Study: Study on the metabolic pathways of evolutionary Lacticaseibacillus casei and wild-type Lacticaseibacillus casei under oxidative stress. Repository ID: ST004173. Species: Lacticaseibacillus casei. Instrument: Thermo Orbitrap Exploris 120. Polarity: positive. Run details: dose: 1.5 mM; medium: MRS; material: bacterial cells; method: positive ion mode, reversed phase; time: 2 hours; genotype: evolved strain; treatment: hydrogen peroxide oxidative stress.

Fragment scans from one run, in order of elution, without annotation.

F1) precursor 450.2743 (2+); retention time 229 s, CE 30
strong (>30%): 133.0859 102.0674
medium (5-30%): 124.0807 177.1119 155.0984 146.0938
weak (<5%): 134.0893 131.0704

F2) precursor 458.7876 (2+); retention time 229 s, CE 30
strong (>30%): 133.0858
medium (5-30%): 177.1120 102.0674 124.0805 146.0936 155.0991 131.0702

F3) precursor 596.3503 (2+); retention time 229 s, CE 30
strong (>30%): 133.0859
medium (5-30%): 177.1121 155.0702 137.0596 131.0703 195.1224 199.0965 151.0961 239.1493
weak (<5%): 134.0893 175.0966 243.1226

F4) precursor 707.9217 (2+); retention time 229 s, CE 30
strong (>30%): 177.1121
medium (5-30%): 155.0703 239.1487 283.1752 195.1226 175.0960 199.0960 327.2002 287.1490 243.1223 375.2008 221.1386 157.0861 419.2261

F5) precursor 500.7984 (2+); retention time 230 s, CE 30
strong (>30%): 133.0859
medium (5-30%): 177.1119 111.0441 155.0702 131.0704 122.0650 144.0777 129.0549 125.0597 113.0594 175.0962 173.0816
weak (<5%): 166.0915 117.0911

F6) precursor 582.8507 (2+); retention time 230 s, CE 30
strong (>30%): 133.0859
medium (5-30%): 177.1119 155.0704 195.1231 239.1494 137.0593 131.0703 151.0968 199.0958
weak (<5%): 243.1222 175.0969 287.1481 283.1753 221.1390

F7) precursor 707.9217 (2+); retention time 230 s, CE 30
strong (>30%): 177.1120 155.0701
medium (5-30%): 195.1222 175.0961 239.1495 283.1740 243.1222 327.2009 199.0963 371.2276 287.1486 331.1747 221.1379 151.0968

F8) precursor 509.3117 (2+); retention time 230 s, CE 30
strong (>30%): 133.0859
medium (5-30%): 177.1122 111.0442 155.0703 144.0780 131.0704 122.0652 175.0965 129.0542 113.0597 117.0910 134.0896
weak (<5%): 327.2018 137.0596

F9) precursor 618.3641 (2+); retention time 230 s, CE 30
strong (>30%): 133.0859
medium (5-30%): 177.1122 155.0702 137.0597 131.0703 195.1223 199.0966
weak (<5%): 239.1487 151.0970 175.0969

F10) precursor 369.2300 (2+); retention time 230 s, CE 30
strong (>30%): 89.0597 133.0859 80.0544 102.0675
medium (5-30%): 124.0806 87.0440 177.1122 146.0932
weak (<5%): 90.0630

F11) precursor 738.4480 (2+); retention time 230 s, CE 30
strong (>30%): 177.1120
medium (5-30%): 155.0703 283.1754 239.1489 175.0972 327.2004 199.0965 195.1224 221.1389 287.1495 243.1230 157.0858 331.1749 371.2269

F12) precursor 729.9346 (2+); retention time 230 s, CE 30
strong (>30%): 177.1121 155.0702
medium (5-30%): 239.1487 283.1750 175.0962 199.0967 195.1234 243.1222 327.2012 157.0854 371.2291 331.1760 221.1380 419.2276

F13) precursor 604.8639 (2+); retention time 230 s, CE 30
strong (>30%): 133.0860
medium (5-30%): 177.1124 155.0705 195.1224 137.0600 239.1486 131.0703 199.0965 175.0953 229.1546 151.0962 243.1228 134.0895
weak (<5%): 287.1494

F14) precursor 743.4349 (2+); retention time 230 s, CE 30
strong (>30%): 177.1119 155.0702
medium (5-30%): 175.0964 331.1749 287.1493 239.1498 199.0965 157.0862 375.2018 463.2533 195.1230 283.1752 243.1233 419.2270

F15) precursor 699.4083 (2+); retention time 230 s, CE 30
strong (>30%): 177.1121 155.0707
medium (5-30%): 178.1157 195.1227 199.0968 226.9355 287.1488 239.1491 243.1216 151.0962 157.0855 283.1735 175.0967 181.0850

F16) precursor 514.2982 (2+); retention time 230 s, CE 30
strong (>30%): 133.0859
medium (5-30%): 111.0441 177.1121 122.0651 155.0703 144.0778 131.0701 129.0549 166.0910 113.0596 173.0804
weak (<5%): 175.0965 117.0910 134.0888

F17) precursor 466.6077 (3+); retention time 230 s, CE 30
strong (>30%): 177.1121
medium (5-30%): 195.1228 155.0993 155.0704 239.1496 221.1384 151.0972 175.0963 199.1265 146.0945 243.1220 287.1501 283.1743 199.0971

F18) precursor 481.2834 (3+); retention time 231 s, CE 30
strong (>30%): 177.1119
medium (5-30%): 195.1227 175.0967 239.1491 155.0705 155.0989 226.9333 221.1383 283.1760 157.0862 178.1144 287.1469 199.0964
weak (<5%): 243.1227

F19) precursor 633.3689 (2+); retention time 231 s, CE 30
strong (>30%): 133.0859
medium (5-30%): 177.1123 155.0704 137.0599 239.1493
weak (<5%): 134.0895 230.1140

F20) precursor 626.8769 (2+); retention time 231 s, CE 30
strong (>30%): 133.0859
medium (5-30%): 177.1121 155.0700 131.0702 195.1226 151.0966 239.1485 137.0595 199.0968 175.0960 243.1225 283.1749

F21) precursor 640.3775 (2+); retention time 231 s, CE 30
strong (>30%): 133.0859
medium (5-30%): 177.1121 155.0700 137.0598 199.0968 175.0963 195.1225
weak (<5%): 239.1493 134.0897

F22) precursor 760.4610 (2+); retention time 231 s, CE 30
strong (>30%): 177.1121
medium (5-30%): 283.1754 155.0703 239.1486 175.0965 327.2007 199.0963 221.1379 195.1222 371.2299 415.2534 243.1224 287.1479 157.0857

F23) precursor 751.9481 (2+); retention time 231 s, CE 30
strong (>30%): 177.1121
medium (5-30%): 155.0698 239.1483 175.0956 283.1751 221.1375 327.2008 199.0968 331.1740 287.1488 243.1228 375.1999 195.1230 371.2291

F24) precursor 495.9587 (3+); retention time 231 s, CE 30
strong (>30%): 177.1120
medium (5-30%): 155.0701 195.1223 239.1486 175.0969 199.0966 151.0960 283.1761 157.0861 243.1220 287.1484 178.1155 153.0554 181.0856

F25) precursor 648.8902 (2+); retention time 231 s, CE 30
strong (>30%): 177.1120 155.0703
medium (5-30%): 195.1227 239.1486 175.0967 151.0963 283.1761 137.0594 243.1234 199.0962 327.2009 221.1385 331.1753 287.1479

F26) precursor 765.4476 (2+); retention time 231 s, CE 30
strong (>30%): 177.1122 155.0701
medium (5-30%): 175.0969 199.0972 243.1218 287.1487 195.1235 331.1755 419.2279 239.1492 157.0861 283.1758 375.2014 463.2510

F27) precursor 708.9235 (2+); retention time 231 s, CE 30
strong (>30%): 177.1120 155.0705
medium (5-30%): 239.1490 195.1224 283.1750 327.2018 178.1156 175.0965 199.0962 221.1380 287.1495 243.1224 226.9291 181.0859

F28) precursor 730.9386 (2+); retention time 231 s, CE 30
strong (>30%): 177.1123 155.0700
medium (5-30%): 175.0963 195.1223 239.1488 283.1754 221.1380 327.2033 199.0963 157.0866 178.1162 243.1217 419.2285 463.2579

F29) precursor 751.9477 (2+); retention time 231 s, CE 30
strong (>30%): 177.1122
medium (5-30%): 155.0708 239.1486 283.1755 327.2005 175.0962 221.1376 195.1234 371.2274 287.1500 199.0964 243.1228 181.0866 375.2010

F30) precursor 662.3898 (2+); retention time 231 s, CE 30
strong (>30%): 177.1121 155.0702 199.0960
medium (5-30%): 195.1223 175.0969 151.0965 243.1230 239.1490 283.1762 157.0856 287.1489 139.0755 153.0546 331.1758

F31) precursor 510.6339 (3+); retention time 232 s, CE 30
strong (>30%): 177.1119
medium (5-30%): 155.0699 195.1229 175.0965 157.0857 221.1380 283.1743 239.1485 199.0959 243.1221 327.2029 287.1494 151.0963 155.0995

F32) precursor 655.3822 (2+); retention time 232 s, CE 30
strong (>30%): 177.1120 657.3646 239.1485 155.0703 195.1221
medium (5-30%): 283.1752 137.0597 199.0961 360.1909 175.0964 243.1228 327.2007 151.0968 221.1380

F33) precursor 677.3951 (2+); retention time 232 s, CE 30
strong (>30%): 177.1119 155.0702
medium (5-30%): 175.0965 195.1238 226.9337 283.1758 239.1485 327.2030 181.0871 287.1486 157.0868 331.1752 153.0556 199.0969

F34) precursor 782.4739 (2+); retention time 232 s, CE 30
strong (>30%): 177.1122
medium (5-30%): 155.0703 283.1758 239.1483 327.2022 175.0966 371.2284 221.1380 195.1225 199.0965 331.1757 415.2545 157.0860 243.1224

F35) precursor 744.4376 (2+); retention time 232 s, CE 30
strong (>30%): 177.1122 155.0703
medium (5-30%): 175.0969 239.1501 157.0856 178.1162 226.9385 195.1223 221.1385 151.0964 287.1495 283.1764 199.0970 243.1226

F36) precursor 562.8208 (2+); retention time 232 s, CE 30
strong (>30%): 583.3237 227.1023 171.1491 344.1816 455.2660 199.1078
medium (5-30%): 118.0862 342.1806 584.3261 472.2927 809.4188 555.3309 229.1186 199.1433

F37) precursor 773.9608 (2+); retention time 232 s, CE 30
strong (>30%): 177.1121
medium (5-30%): 239.1482 283.1745 327.2002 155.0706 175.0959 221.1380 195.1219 371.2268 181.0865 226.9301 375.2033 287.1489 201.1115

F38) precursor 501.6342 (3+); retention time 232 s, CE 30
strong (>30%): 177.1119
medium (5-30%): 155.0703 195.1231 239.1482 283.1756 175.0968 199.0957 221.1383 415.2541 226.9270 178.1163 151.0975 1378.1483 157.0857

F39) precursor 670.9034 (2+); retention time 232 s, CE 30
strong (>30%): 177.1120 155.0701
medium (5-30%): 239.1491 195.1226 283.1761 175.0955 243.1211 199.0967 221.1383 157.0858 151.0967 287.1483 327.2009 331.1741

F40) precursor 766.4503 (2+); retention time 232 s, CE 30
strong (>30%): 177.1123 155.0703
medium (5-30%): 175.0964 178.1150 283.1759 221.1389 287.1485 199.0963 157.0861 195.1229 239.1495 243.1219 181.0854 327.1980

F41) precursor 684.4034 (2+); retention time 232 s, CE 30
strong (>30%): 177.1121 155.0702
medium (5-30%): 199.0966 239.1500 195.1228 175.0962 243.1240 287.1488 283.1753 157.0861 153.0548 151.0965 331.1719 327.2009

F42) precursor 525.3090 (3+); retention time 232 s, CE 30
strong (>30%): 177.1122
medium (5-30%): 155.0699 239.1485 195.1226 243.1230 175.0965 221.1388 199.0965 151.0968 157.0864 327.2018 226.9398 155.0995 178.1154

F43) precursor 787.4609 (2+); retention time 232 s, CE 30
strong (>30%): 177.1121
medium (5-30%): 155.0695 175.0963 283.1750 157.0857 199.0957 221.1384 239.1493 243.1238 195.1230 287.1487 375.2005 181.0856 331.1746

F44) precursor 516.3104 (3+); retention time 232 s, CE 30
strong (>30%): 177.1121
medium (5-30%): 239.1501 175.0967 195.1224 155.0703 221.1384 327.2017 283.1753 155.0990 181.0867 151.0969 459.2778 371.2251 243.1234

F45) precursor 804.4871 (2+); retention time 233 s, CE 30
strong (>30%): 177.1121
medium (5-30%): 155.0703 283.1756 175.0970 327.1992 239.1480 221.1382 199.0961 157.0858 371.2271 287.1470 419.2293 195.1232 243.1218

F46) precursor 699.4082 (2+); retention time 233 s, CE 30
strong (>30%): 177.1120 701.3923 155.0701
medium (5-30%): 239.1492 195.1232 283.1749 199.0970 243.1223 287.1501 175.0957 327.2019 151.0967 221.1379 157.0858

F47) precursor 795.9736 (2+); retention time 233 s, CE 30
strong (>30%): 177.1121
medium (5-30%): 155.0701 175.0965 283.1748 239.1496 221.1376 327.2016 195.1226 287.1483 199.0962 419.2293 375.2029 181.0863 371.2269

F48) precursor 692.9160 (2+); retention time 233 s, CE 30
strong (>30%): 177.1121 155.0703
medium (5-30%): 239.1496 195.1218 175.0966 283.1746 199.0964 243.1235 221.1377 327.2004 157.0863 287.1487 151.0964 331.1740

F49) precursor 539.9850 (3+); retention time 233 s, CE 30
strong (>30%): 177.1121
medium (5-30%): 155.0702 215.1384 239.1487 175.0969 195.1229 221.1385 283.1753 151.0969 157.0860 181.0862 199.0960 178.1155 243.1235

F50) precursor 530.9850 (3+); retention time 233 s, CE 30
strong (>30%): 229.1546 177.1122
medium (5-30%): 155.0844 239.1483 195.1214 155.0702 283.1759 175.0964 327.1999 371.2251 199.0975 178.1163 230.1579 157.0865

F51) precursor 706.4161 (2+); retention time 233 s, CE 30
strong (>30%): 177.1121 155.0702 175.0962
medium (5-30%): 239.1489 195.1233 199.0960 243.1238 153.0544 287.1495 151.0968 283.1742 327.2018 221.1378 375.2023

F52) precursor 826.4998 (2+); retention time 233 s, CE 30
strong (>30%): 177.1121
medium (5-30%): 155.0701 175.0964 283.1748 327.2018 221.1384 239.1486 371.2273 195.1223 415.2554 199.0971 287.1483 331.1749 243.1224

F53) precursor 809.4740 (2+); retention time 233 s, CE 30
strong (>30%): 177.1120 155.0702
medium (5-30%): 175.0964 239.1487 283.1751 199.0969 221.1383 195.1225 331.1754 157.0856 419.2275 287.1483 243.1218 463.2536

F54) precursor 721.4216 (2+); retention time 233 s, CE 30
strong (>30%): 177.1121 155.0705
medium (5-30%): 239.1490 175.0968 283.1761 195.1225 243.1234 327.2006 199.0965 221.1384 331.1734 151.0967 157.0861 375.2009

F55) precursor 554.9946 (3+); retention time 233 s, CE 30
strong (>30%): 177.1121
medium (5-30%): 155.0704 195.1224 175.0967 221.1381 283.1758 155.0991 239.1473 199.1248 243.1247 181.0852 151.0960 287.1490
weak (<5%): 199.0970

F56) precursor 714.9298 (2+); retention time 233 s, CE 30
strong (>30%): 177.1121 155.0705 239.1492
medium (5-30%): 195.1230 283.1756 175.0965 327.2038 243.1222 287.1502 221.1375 199.0960 151.0972 375.2026 331.1743

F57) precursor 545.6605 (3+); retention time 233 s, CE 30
strong (>30%): 177.1121
medium (5-30%): 195.1221 239.1483 155.0696 283.1744 175.0970 221.1385 327.2001 151.0963 199.0964 226.9264 229.1552 415.2545 178.1152

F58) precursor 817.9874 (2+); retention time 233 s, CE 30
strong (>30%): 177.1121
medium (5-30%): 155.0702 283.1753 327.2010 175.0967 239.1488 221.1382 371.2270 199.0964 243.1224 415.2545 419.2281 195.1228 226.9300

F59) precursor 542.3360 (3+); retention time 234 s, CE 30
strong (>30%): 177.1122
medium (5-30%): 239.1489 283.1753 195.1226 155.0705 175.0965 371.2273 327.2000 221.1388 459.2787 415.2564 157.0857 243.1229 178.1169

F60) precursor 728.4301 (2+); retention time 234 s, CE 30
strong (>30%): 177.1122 155.0703
medium (5-30%): 199.0971 175.0967 195.1227 239.1499 283.1750 157.0862 151.0963 243.1224 287.1493 221.1384 181.0859 226.9460

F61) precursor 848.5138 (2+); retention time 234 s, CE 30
strong (>30%): 177.1121
medium (5-30%): 175.0963 155.0702 327.2009 283.1748 221.1381 371.2294 239.1482 287.1495 195.1227 415.2549 199.0968 459.2782 157.0862

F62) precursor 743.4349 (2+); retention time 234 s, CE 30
strong (>30%): 177.1121 745.4170 239.1492
medium (5-30%): 155.0697 283.1751 195.1221 175.0962 199.0965 243.1230 327.2016 287.1498 221.1383 157.0860 331.1756

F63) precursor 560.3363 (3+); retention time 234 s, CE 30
strong (>30%): 177.1120
medium (5-30%): 155.0705 175.0964 283.1758 195.1229 221.1388 239.1488 327.1986 199.0961 243.1225 157.0865 371.2269 155.0984 178.1160

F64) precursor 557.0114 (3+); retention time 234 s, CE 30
strong (>30%): 177.1122
medium (5-30%): 195.1232 239.1479 221.1381 155.0707 283.1756 175.0962 371.2278 157.0863 327.2011 415.2531 155.0991 151.0967 287.1499

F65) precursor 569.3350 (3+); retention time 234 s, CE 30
strong (>30%): 177.1122
medium (5-30%): 155.0707 239.1482 175.0973 221.1381 195.1230 199.0965 157.0869 178.1156 283.1758 151.0970 155.0986 226.9428 243.1249

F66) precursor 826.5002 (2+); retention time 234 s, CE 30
strong (>30%): 177.1122
medium (5-30%): 155.0703 175.0964 283.1747 178.1154 221.1382 239.1489 327.2013 195.1225 199.0964 371.2276 375.2013 243.1227 151.0963

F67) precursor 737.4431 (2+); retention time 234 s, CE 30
strong (>30%): 177.1120
medium (5-30%): 155.0700 239.1490 175.0962 195.1227 199.0963 327.2021 283.1749 243.1224 287.1497 157.0862 221.1379 331.1773 151.0966

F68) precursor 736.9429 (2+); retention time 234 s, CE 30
strong (>30%): 177.1121 155.0701 239.1490
medium (5-30%): 195.1224 199.0964 283.1746 175.0969 327.2027 221.1380 287.1491 243.1229 157.0860 151.0967 371.2281

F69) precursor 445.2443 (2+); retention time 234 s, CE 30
strong (>30%): 136.0756 229.1546 235.1440 383.2288 245.1283 399.2021
medium (5-30%): 217.1334 286.1763 155.0815 263.1384 384.2313 133.0859 127.0866 230.1578

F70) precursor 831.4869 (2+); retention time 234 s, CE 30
strong (>30%): 177.1122
medium (5-30%): 155.0708 175.0967 239.1488 226.9365 195.1224 283.1748 157.0862 181.0858 287.1489 153.0547 199.0965 243.1229 331.1732

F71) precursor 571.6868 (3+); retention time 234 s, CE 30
strong (>30%): 177.1120
medium (5-30%): 283.1748 239.1492 221.1371 327.2010 195.1229 175.0963 155.0704 459.2773 415.2540 473.2742 199.0966 151.0966 371.2271

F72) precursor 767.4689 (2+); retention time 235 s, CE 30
strong (>30%): 177.1120 239.1492
medium (5-30%): 155.0705 283.1747 195.1225 175.0967 221.1373 327.1999 199.0963 243.1222 371.2271 287.1489 151.0965 157.0857

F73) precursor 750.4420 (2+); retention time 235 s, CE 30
strong (>30%): 177.1122 155.0707
medium (5-30%): 175.0968 239.1495 199.0964 157.0863 243.1233 195.1230 283.1751 221.1372 153.0555 151.0963 226.9226 287.1494

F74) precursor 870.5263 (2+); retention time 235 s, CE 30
strong (>30%): 177.1122
medium (5-30%): 155.0704 175.0964 327.2013 221.1381 283.1754 239.1490 371.2266 415.2548 199.0965 459.2790 331.1737 243.1222 375.2047

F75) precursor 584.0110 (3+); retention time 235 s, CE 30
strong (>30%): 177.1122
medium (5-30%): 155.0708 175.0970 239.1488 283.1747 195.1224 226.9372 199.0961 157.0858 221.1373 181.0851 327.2007 243.1226 245.0918

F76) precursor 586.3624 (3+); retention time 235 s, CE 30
strong (>30%): 177.1121
medium (5-30%): 327.2007 283.1744 175.0965 239.1480 221.1383 195.1227 371.2281 155.0704 503.3065 459.2800 157.0856 265.1652 415.2547

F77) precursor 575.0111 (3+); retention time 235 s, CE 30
strong (>30%): 177.1121
medium (5-30%): 175.0961 239.1485 155.0704 195.1227 327.2014 221.1383 283.1743 371.2282 199.0956 243.1236 153.0549 459.2785 375.2030

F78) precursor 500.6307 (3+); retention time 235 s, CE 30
strong (>30%): 177.1120 155.0707
medium (5-30%): 195.1226 157.0860 239.1484 175.0963 199.0953 181.0867 283.1750 243.1227 327.1990 226.9427 155.0994 153.0541

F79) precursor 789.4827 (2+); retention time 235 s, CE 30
strong (>30%): 177.1120
medium (5-30%): 155.0700 283.1753 239.1483 175.0967 221.1381 327.2029 195.1226 199.0963 157.0861 371.2267 243.1218 287.1485 383.2292

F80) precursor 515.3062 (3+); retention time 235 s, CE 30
strong (>30%): 177.1121 155.0707
medium (5-30%): 195.1224 239.1491 199.0959 151.0968 175.0969 283.1758 226.9232 157.0853 153.0553 181.0859 243.1216 287.1499

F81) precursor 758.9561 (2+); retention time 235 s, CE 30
strong (>30%): 177.1122 344.1828 155.0699
medium (5-30%): 239.1493 175.0966 283.1757 195.1226 221.1380 227.1025 151.0965 243.1227 327.2023 199.0968 371.2274

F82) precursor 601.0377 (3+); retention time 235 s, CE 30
strong (>30%): 177.1121
medium (5-30%): 221.1382 175.0964 155.0703 327.2016 239.1496 283.1749 195.1231 371.2269 415.2532 157.0861 459.2780 178.1156 503.3110

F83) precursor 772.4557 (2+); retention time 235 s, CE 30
strong (>30%): 177.1122 155.0703
medium (5-30%): 175.0964 239.1496 199.0971 195.1226 243.1227 287.1501 157.0865 283.1781 153.0549 221.1392 178.1149 226.9241

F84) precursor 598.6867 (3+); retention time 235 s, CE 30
strong (>30%): 177.1121
medium (5-30%): 221.1384 155.0703 175.0967 226.9349 155.0988 195.1226 283.1752 239.1481 327.2022 178.1155 199.0967 157.0863 371.2283

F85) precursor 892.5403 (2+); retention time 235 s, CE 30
strong (>30%): 177.1121
medium (5-30%): 384.2312 175.0963 155.0697 385.2336 383.2279 221.1382 229.1548 239.1488 283.1750 327.2018 371.2272 157.0860 195.1225

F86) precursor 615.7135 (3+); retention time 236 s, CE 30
strong (>30%): 177.1121
medium (5-30%): 239.1488 221.1382 283.1751 175.0959 327.2031 155.0706 371.2267 195.1225 415.2549 226.9302 157.0864 265.1650 155.0987

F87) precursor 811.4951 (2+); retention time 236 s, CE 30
strong (>30%): 177.1121
medium (5-30%): 175.0966 155.0703 283.1758 239.1494 327.2019 221.1383 195.1226 371.2286 243.1220 199.0957 287.1493 157.0858 331.1751

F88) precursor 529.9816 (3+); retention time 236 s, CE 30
strong (>30%): 229.1546 177.1120
medium (5-30%): 155.0835 155.0671 302.1492 195.1224 175.0962 239.1486 376.2215 151.0971
weak (<5%): 221.1375 157.0858 229.1256

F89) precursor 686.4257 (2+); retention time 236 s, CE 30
strong (>30%): 177.1121 155.0702 195.1228 239.1492
medium (5-30%): 283.1761 175.0970 199.0957 221.1378 243.1224 151.0968 287.1482 327.2012 157.0857 219.1227

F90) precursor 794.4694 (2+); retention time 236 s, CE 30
strong (>30%): 177.1122 155.0704
medium (5-30%): 175.0965 283.1748 195.1226 199.0968 239.1483 151.0972 153.0554 221.1383 243.1225 331.1741 181.0861 287.1501

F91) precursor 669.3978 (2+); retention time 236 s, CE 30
strong (>30%): 177.1122 155.0700
medium (5-30%): 175.0968 195.1227 239.1492 199.0957 243.1222 283.1753 151.0967 327.2020 157.0865 153.0545 181.0858 147.1016
